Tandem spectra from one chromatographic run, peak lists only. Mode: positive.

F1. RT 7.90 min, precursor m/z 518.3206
Top (>50%): m/z 458.287
Mid (5-20%): m/z 138.049,155.073,163.079,179.143,264.178,264.207,265.188,288.208,316.187,323.215,327.222,335.180,368.258,372.181,400.212,423.669,430.259,459.294,475.312,483.388,503.356

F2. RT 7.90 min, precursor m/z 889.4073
Top (>50%): m/z 843.384
High (20-50%): m/z 441.251,808.360,845.376,861.381
Mid (5-20%): m/z 147.085,163.114,225.069,228.096,263.170,293.181,309.143,381.302,408.165,575.396,637.458,638.411,639.417,792.393,844.388,863.369,887.417

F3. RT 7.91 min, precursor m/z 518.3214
Top (>50%): m/z 458.290
High (20-50%): m/z 459.292
Mid (5-20%): m/z 98.093,143.105,155.011,170.024,173.075,183.096,195.105,205.984,223.115,234.133,237.108,251.178,256.155,316.193,335.213,399.182,430.265,460.307,461.288,502.735

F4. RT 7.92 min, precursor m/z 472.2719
Top (>50%): m/z 344.218,412.282,413.276,430.176,469.293
High (20-50%): m/z 107.090,149.134,169.944,181.153,199.118,199.178,212.108,223.139,278.112,279.128,281.273,310.359,355.249,440.708,452.325,468.695,470.284

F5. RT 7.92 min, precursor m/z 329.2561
Top (>50%): m/z 131.082,134.105,147.081,147.123,149.090,159.117,160.123,163.148,165.093,167.109,171.114,173.134,185.128,189.160,193.124,215.185,229.193,239.238,267.213,273.191,311.236,327.230

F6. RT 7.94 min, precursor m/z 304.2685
Top (>50%): m/z 109.098,119.087,121.931,143.079,147.124,153.100,161.101,161.134,172.126,182.118,189.009,189.091,196.140,205.171,207.079,209.197,236.156,245.179,251.115,251.238,276.165,302.281

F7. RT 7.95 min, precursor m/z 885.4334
Top (>50%): m/z 248.149,249.149,278.102,417.204,419.219
High (20-50%): m/z 147.116,163.114,166.124,206.106,246.130,250.137,281.130,295.129,296.135,373.231,399.190,400.201,401.200,415.201,418.210,420.229,435.233

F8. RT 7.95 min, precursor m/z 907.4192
Top (>50%): m/z 491.202
High (20-50%): m/z 459.210,471.176,489.183,492.200
Mid (5-20%): m/z 408.252,423.186,426.197,439.192,441.202,453.168,455.191,457.187,458.193,460.201,472.179,473.186,475.190,490.197,490.330,493.205,523.162

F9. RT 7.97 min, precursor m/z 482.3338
Top (>50%): m/z 422.309,427.724
High (20-50%): m/z 95.087,117.070,137.138,148.078,199.118,224.028,244.106,278.211,286.232,288.218,304.696,323.197,335.154,344.063,418.676,431.208,463.336,465.354,480.207,480.336

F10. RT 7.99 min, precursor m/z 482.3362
Top (>50%): m/z 96.079,111.900,138.039,152.171,192.179,214.155,224.949,232.116,246.155,263.154,351.685,366.130,371.322,396.202,400.316,422.300,423.318,439.339,472.570,479.232,480.221
High (20-50%): m/z 135.111

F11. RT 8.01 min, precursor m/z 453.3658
Top (>50%): m/z 435.342
High (20-50%): m/z 113.021,119.085,159.022,183.098,239.161,248.163,269.194,276.205,282.216,287.115,297.205,299.217,311.223,312.216,325.229,333.176,347.314,351.249,419.784,436.341,451.229

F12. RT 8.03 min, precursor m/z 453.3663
Top (>50%): m/z 281.206,282.211,311.225,323.217
High (20-50%): m/z 113.020,253.177,271.145,297.208,309.199,324.217,336.282,351.257,372.267,373.257,435.341,437.343
Mid (5-20%): m/z 180.085,197.091,197.113,267.198,418.292,451.343

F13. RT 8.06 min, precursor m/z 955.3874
Top (>50%): m/z 274.087,275.087,343.190,441.213,471.180,472.176,473.186,474.194,475.184,505.163,507.183,508.179
High (20-50%): m/z 257.197,339.194,439.212,442.227,504.155,506.175,537.153,540.140,541.158,953.388

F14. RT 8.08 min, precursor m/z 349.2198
Top (>50%): m/z 125.168,136.040,149.102,164.112,185.137,218.183,227.214,267.082,282.274,288.249,291.160,291.184,295.211,301.219,306.247,329.226,330.114,346.306,347.258

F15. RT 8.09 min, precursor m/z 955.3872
Top (>50%): m/z 471.175,505.159,507.173
High (20-50%): m/z 188.110,257.131,274.087,318.191,343.197,344.199,426.195,439.199,441.210,457.167,472.162,473.185,506.161,508.177,509.169,539.141,951.431,952.424,953.395

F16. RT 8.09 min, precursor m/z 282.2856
Top (>50%): m/z 243.235,247.244,265.253
High (20-50%): m/z 96.079,97.108,109.108,111.077,123.120,130.099,139.148,140.983,142.119,147.020,149.130,163.143,177.158,181.209,184.164,193.191,209.191,225.224,267.213

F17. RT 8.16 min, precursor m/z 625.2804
Top (>50%): m/z 156.967,209.215,289.179,301.210,313.173,381.290,448.250,451.222,456.292,466.235,473.878,493.262,521.256,523.240,539.255,547.215,565.242,607.250,608.260,622.436,623.384,623.439

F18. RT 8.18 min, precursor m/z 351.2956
Top (>50%): m/z 349.185
High (20-50%): m/z 113.114,142.119,168.929,191.105,197.209,217.080,222.011,249.190,251.043,258.902,289.213,294.955,305.155,309.182,315.179,317.202,324.923,330.209,333.184,349.141,349.265

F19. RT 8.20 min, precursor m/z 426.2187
Top (>50%): m/z 417.204
High (20-50%): m/z 278.103,418.205,419.203,426.214
Mid (5-20%): m/z 138.041,152.047,178.071,194.097,245.123,247.139,261.145,279.107,280.099,289.910,295.128,297.143,335.297,385.241,399.194,401.199,418.705

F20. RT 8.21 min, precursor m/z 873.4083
Top (>50%): m/z 457.197
High (20-50%): m/z 439.185,458.199
Mid (5-20%): m/z 169.099,173.099,211.098,225.054,284.183,381.304,407.203,421.182,422.173,440.192,441.189,456.183,459.195,460.184,475.178,489.165,527.253,762.347,869.420

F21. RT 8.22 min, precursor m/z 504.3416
Top (>50%): m/z 280.152
High (20-50%): m/z 176.066
Mid (5-20%): m/z 175.067,183.100,237.110,238.107,278.134,280.108,281.153,282.163,336.190,344.226,359.087,363.656,364.662,366.282,398.022,423.268,495.251,498.399,501.352,502.267

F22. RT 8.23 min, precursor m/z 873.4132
Top (>50%): m/z 457.196
High (20-50%): m/z 458.197
Mid (5-20%): m/z 394.211,395.209,407.204,421.176,422.182,439.187,440.189,459.187,489.161,504.334,505.340
Low (<5%): m/z 270.197,318.085,423.153,441.195,442.192,456.179,460.191,490.163,871.417

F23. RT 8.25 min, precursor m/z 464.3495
Top (>50%): m/z 102.091,107.083,115.073,179.182,256.157,304.238,397.696
High (20-50%): m/z 95.083,132.092,138.090,143.107,144.146,180.190,257.156,258.185,269.180,270.321,308.681,329.215,404.385,424.398,424.775

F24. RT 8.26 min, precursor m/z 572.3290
Top (>50%): m/z 504.327
High (20-50%): m/z 280.152,505.332
Mid (5-20%): m/z 176.068,183.096,506.337
Low (<5%): m/z 111.117,205.037,272.214,281.159,287.111,294.941,329.164,336.178,344.220,367.124,505.280,507.337,508.518,531.224,569.299,570.344

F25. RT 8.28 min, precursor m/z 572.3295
Top (>50%): m/z 504.328
High (20-50%): m/z 280.151,505.331
Mid (5-20%): m/z 176.072,183.102,506.336
Low (<5%): m/z 49.019,122.060,177.072,237.101,281.159,331.155,336.170,344.222,372.176,417.227,475.232,482.210,503.318,507.340,526.415,570.307

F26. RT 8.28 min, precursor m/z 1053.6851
Top (>50%): m/z 504.327
High (20-50%): m/z 505.332,572.311,573.327
Mid (5-20%): m/z 506.328,573.426,985.673,987.665
Low (<5%): m/z 173.137,181.080,299.089,375.230,417.735,448.214,471.199,479.148,507.330,533.348,567.425,610.267,651.270,986.688

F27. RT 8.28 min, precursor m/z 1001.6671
Top (>50%): m/z 520.301
High (20-50%): m/z 504.330
Mid (5-20%): m/z 505.337,506.338,517.363,521.304,522.300,523.309,599.410
Low (<5%): m/z 97.006,277.180,301.958,312.144,344.224,362.294,393.959,398.171,407.101,471.311,473.274,484.350,708.349

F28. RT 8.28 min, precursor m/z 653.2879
Top (>50%): m/z 504.325,507.199,538.246,549.240,566.247,567.255
High (20-50%): m/z 176.066,221.107,280.150,332.199,445.203,457.690,462.828,501.811,501.850,505.327,519.239,551.244,563.267,575.277,577.275,651.230

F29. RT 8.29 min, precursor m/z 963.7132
Top (>50%): m/z 464.337,504.322
High (20-50%): m/z 256.153,465.337,482.343
Mid (5-20%): m/z 167.071,179.183,203.062,233.038,258.171,276.233,276.260,278.118,349.207,466.342,483.344,505.334,506.332
Low (<5%): m/z 162.138,201.096,291.238,314.151

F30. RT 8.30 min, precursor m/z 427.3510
Top (>50%): m/z 278.102,417.204
High (20-50%): m/z 145.099,218.112,244.174,419.203,424.794,425.287,425.346
Mid (5-20%): m/z 114.036,115.077,125.029,160.075,176.090,188.052,197.077,206.092,295.959,331.174,365.262,405.201,406.704

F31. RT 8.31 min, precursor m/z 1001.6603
Top (>50%): m/z 504.326
High (20-50%): m/z 505.331,520.301
Mid (5-20%): m/z 183.092,300.225,506.328,519.301,520.371,521.297,522.304,522.353,913.992,967.581
Low (<5%): m/z 185.093,263.159,280.156,285.048,339.681,435.199,439.325,444.503,509.417

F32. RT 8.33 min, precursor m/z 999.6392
Top (>50%): m/z 504.331
High (20-50%): m/z 505.332
Mid (5-20%): m/z 243.134,265.142,278.098,299.203,301.195,367.170,381.251,410.127,430.151,506.336,517.364,520.298,521.372,554.272,647.159,659.275,681.792,707.398,788.737,907.313

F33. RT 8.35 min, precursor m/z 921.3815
Top (>50%): m/z 439.113,471.083,472.086,505.067
High (20-50%): m/z 274.039,407.139,425.105,440.123,453.075,454.089,473.087,474.083,504.066,505.233,506.077,507.057,537.037,894.205,917.223,918.218,919.167
Mid (5-20%): m/z 455.078

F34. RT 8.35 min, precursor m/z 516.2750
Top (>50%): m/z 398.206,480.194
High (20-50%): m/z 362.237,399.212,400.205,481.197
Mid (5-20%): m/z 363.242,482.195,483.187
Low (<5%): m/z 102.080,137.049,217.159,269.104,356.980,379.832,397.439,446.860,487.147,488.092,513.134,513.259,513.315

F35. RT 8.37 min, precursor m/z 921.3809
Top (>50%): m/z 439.033,440.034,470.994,503.964,504.967,505.971
High (20-50%): m/z 273.983,287.990,316.044,425.023,426.030,452.991,471.998,472.990,480.115,506.965,553.053,894.015
Mid (5-20%): m/z 274.980,407.060,441.041,893.024

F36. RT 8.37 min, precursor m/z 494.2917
Top (>50%): m/z 398.132,426.110,434.095,436.091
High (20-50%): m/z 362.167,399.136,400.129,427.117,428.112,435.101,462.072,464.076
Mid (5-20%): m/z 102.050,162.050,390.155,401.139,420.134,429.720,437.090,438.085,458.132,466.074

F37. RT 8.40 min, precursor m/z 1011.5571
Top (>50%): m/z 480.194,516.164
High (20-50%): m/z 398.209,400.207,481.197,482.193,517.170,518.161
Mid (5-20%): m/z 399.207,401.202,434.188,444.230,483.198,484.214,517.246,519.161,520.155,521.178
Low (<5%): m/z 183.081,362.235,435.183,518.258

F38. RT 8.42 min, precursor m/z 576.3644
Top (>50%): m/z 352.175
High (20-50%): m/z 176.070,177.073,255.125,309.132,344.218
Mid (5-20%): m/z 150.095,150.127,208.103,228.172,260.248,283.115,350.166,351.164,353.180,354.185,360.198,408.213,458.292,542.259,573.377,573.428

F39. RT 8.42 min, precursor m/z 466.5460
Top (>50%): m/z 103.955,166.038,181.089,183.175,203.069,204.913,242.115,247.150,256.303,259.960,260.194,277.152,417.876,424.281,429.345,434.233,455.096,463.344,463.391,463.764,464.202,464.275

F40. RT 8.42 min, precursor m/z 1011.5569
Top (>50%): m/z 398.285,480.287,482.284,516.262,518.260
High (20-50%): m/z 400.276,481.293,517.269,519.269
Mid (5-20%): m/z 203.145,355.303,399.284,401.283,429.439,459.132,473.312,483.286,516.489,519.207,520.264,521.268,576.342

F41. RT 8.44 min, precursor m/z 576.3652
Top (>50%): m/z 255.121,352.173
High (20-50%): m/z 176.068
Mid (5-20%): m/z 256.123,309.135,353.178,354.177,408.199
Low (<5%): m/z 194.081,257.124,308.142,310.130,344.224,350.156,390.182,458.282,548.346,574.342

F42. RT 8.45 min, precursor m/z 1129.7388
Top (>50%): m/z 576.350
High (20-50%): m/z 577.356
Mid (5-20%): m/z 578.355
Low (<5%): m/z 255.122,352.169,579.349

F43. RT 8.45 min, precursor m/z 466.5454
Top (>50%): m/z 134.094,138.037,154.069,178.055,214.254,251.165,257.054,307.153,320.217,349.149,351.245,369.209,380.288,397.324,424.243,456.207
High (20-50%): m/z 126.033,219.077,224.109,230.174,243.286,298.151

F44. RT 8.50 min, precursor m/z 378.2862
Top (>50%): m/z 105.070,182.129,338.273,339.275,356.255,357.295,376.287
High (20-50%): m/z 131.000,161.021,214.069,279.199,312.205,318.302,320.781,334.150,335.192,337.271,342.317,359.247,374.288,375.262,376.207

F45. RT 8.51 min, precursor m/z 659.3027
Top (>50%): m/z 339.289,340.290
Mid (5-20%): m/z 341.293
Low (<5%): m/z 336.282,345.269,381.307

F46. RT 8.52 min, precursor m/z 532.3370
Top (>50%): m/z 472.305
High (20-50%): m/z 473.305
Mid (5-20%): m/z 167.114,210.117,217.142,243.110,244.146,246.125,247.172,291.175,326.206,336.278,344.221,345.223,445.275,450.311,473.043
Low (<5%): m/z 133.098,163.065,188.070,220.121,372.194

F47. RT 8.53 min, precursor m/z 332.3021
Top (>50%): m/z 105.071
High (20-50%): m/z 122.097
Mid (5-20%): m/z 91.084,106.073,121.102,133.109,145.109,147.118,165.175,181.124,185.092,209.158,217.198,228.233,244.191,251.747,261.204,271.251,272.255,281.220,289.738,313.256

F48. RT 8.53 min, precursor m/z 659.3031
Top (>50%): m/z 339.288
High (20-50%): m/z 340.291
Mid (5-20%): m/z 341.296
Low (<5%): m/z 150.138,332.292,345.256,494.947,638.314

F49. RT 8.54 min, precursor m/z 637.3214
Top (>50%): m/z 337.024,393.085,525.179,581.238
High (20-50%): m/z 469.125,561.254,582.242
Mid (5-20%): m/z 147.123,227.048,239.047,295.100,317.299,338.028,355.030,394.089,470.123,521.266,523.231,526.193,533.249,562.248,621.266

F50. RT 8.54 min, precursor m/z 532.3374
Top (>50%): m/z 472.305
High (20-50%): m/z 473.305
Mid (5-20%): m/z 242.140,344.219,415.224,444.283
Low (<5%): m/z 129.097,151.071,213.126,226.100,244.154,247.200,276.238,298.179,396.282,399.230,468.209,474.317,497.264,500.255,505.765,529.842

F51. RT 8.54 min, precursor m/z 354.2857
Top (>50%): m/z 336.277
High (20-50%): m/z 275.174,352.226,352.286
Mid (5-20%): m/z 122.105,142.953,144.099,149.010,179.148,199.096,205.018,250.120,261.263,277.224,299.242,299.286,308.256,312.184,326.266,336.782,340.754,343.758

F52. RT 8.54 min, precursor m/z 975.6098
Top (>50%): m/z 659.285,661.267
High (20-50%): m/z 660.286,662.259
Mid (5-20%): m/z 339.287,663.260
Low (<5%): m/z 193.112,209.123,321.105,337.114,343.131,375.243,431.304,522.359,601.266,623.285,641.403,643.531,656.475,660.374,661.562,973.318

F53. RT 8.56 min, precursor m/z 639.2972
Top (>50%): m/z 561.246,637.305
High (20-50%): m/z 562.248,581.247,621.270
Mid (5-20%): m/z 337.027,364.211,393.080,394.090,424.208,465.227,490.237,505.224,506.217,525.189,533.223,547.224,562.337,563.245,582.237,622.281,637.422

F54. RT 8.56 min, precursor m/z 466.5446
Top (>50%): m/z 129.995,149.027,152.051,166.073,169.055,201.108,247.034,247.925,248.151,252.188,335.854,388.660,388.695,397.657,405.263,423.203,430.157,431.183,437.220,463.277,463.309,464.252

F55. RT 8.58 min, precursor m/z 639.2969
Top (>50%): m/z 561.247,562.251,621.270
High (20-50%): m/z 475.205,487.214,547.243,589.245,622.273,637.291
Mid (5-20%): m/z 337.030,461.193,462.189,463.206,477.220,506.220,516.206,519.224,537.241,548.235,590.262,593.301,623.275

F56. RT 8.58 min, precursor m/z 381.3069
Top (>50%): m/z 131.086,134.018,143.081,149.126,175.147,199.152,219.204,226.965,243.218,243.938,247.249,253.210,278.740,324.328,327.273,330.104,334.936,336.679,339.118,362.269,379.222,379.252

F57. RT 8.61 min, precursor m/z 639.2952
Top (>50%): m/z 547.233,561.251,621.269
High (20-50%): m/z 475.212,487.201,488.225,502.239,505.233,506.233,526.786,548.234,562.248,563.231,564.258,565.248,576.236,589.252,611.289,622.261,623.272,637.293
Mid (5-20%): m/z 311.287

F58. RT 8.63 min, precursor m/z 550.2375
Top (>50%): m/z 396.261,432.244,433.238,514.242,516.244
High (20-50%): m/z 434.238,435.236,447.227,478.259,515.238,518.232,521.248,548.305
Mid (5-20%): m/z 189.096,397.266,398.271,439.259,485.370,510.278,517.251,522.261,539.722

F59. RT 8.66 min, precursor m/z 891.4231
Top (>50%): m/z 473.173,507.178,863.402
High (20-50%): m/z 242.161,288.106,439.195,441.215,442.217,474.174,505.169,508.180,775.391,864.407,865.407
Mid (5-20%): m/z 475.157,475.194,476.200,477.208,506.177,775.457,847.425,889.361

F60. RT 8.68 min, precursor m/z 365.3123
Top (>50%): m/z 116.991,137.138,140.141,149.133,157.109,282.913,283.215,303.236,321.129,345.215,363.161,363.237
High (20-50%): m/z 111.116,130.997,297.245,347.181

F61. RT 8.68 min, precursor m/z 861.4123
Top (>50%): m/z 158.965,189.124,276.135,357.055,375.211,412.235,415.259,459.186,476.156,477.155,478.179,518.351,519.340,556.767,858.525,859.527
High (20-50%): m/z 246.127,278.105,297.146,432.180,441.289,554.263

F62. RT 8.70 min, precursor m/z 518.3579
Top (>50%): m/z 197.113,251.121,294.168
High (20-50%): m/z 139.114,176.070,177.103,294.235,295.172,298.189,364.328,365.306,373.187,398.296,446.890,450.388,477.018,477.309,479.357,511.260,515.208,515.402,516.315

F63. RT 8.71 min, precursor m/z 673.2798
Top (>50%): m/z 158.980,313.134,551.284,579.911,599.243,600.224,670.448,671.513
High (20-50%): m/z 230.138,281.126,315.158,316.077,327.950,393.242,398.892,469.285,578.278,580.218,592.260,613.241,649.261,654.488

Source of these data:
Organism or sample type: Cyanobacteria
Acquired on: maXis
Preparation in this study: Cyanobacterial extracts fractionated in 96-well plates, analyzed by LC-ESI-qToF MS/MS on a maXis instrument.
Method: LC-ESI-qToF MS/MS, maXis
Study: Cyanobacteria
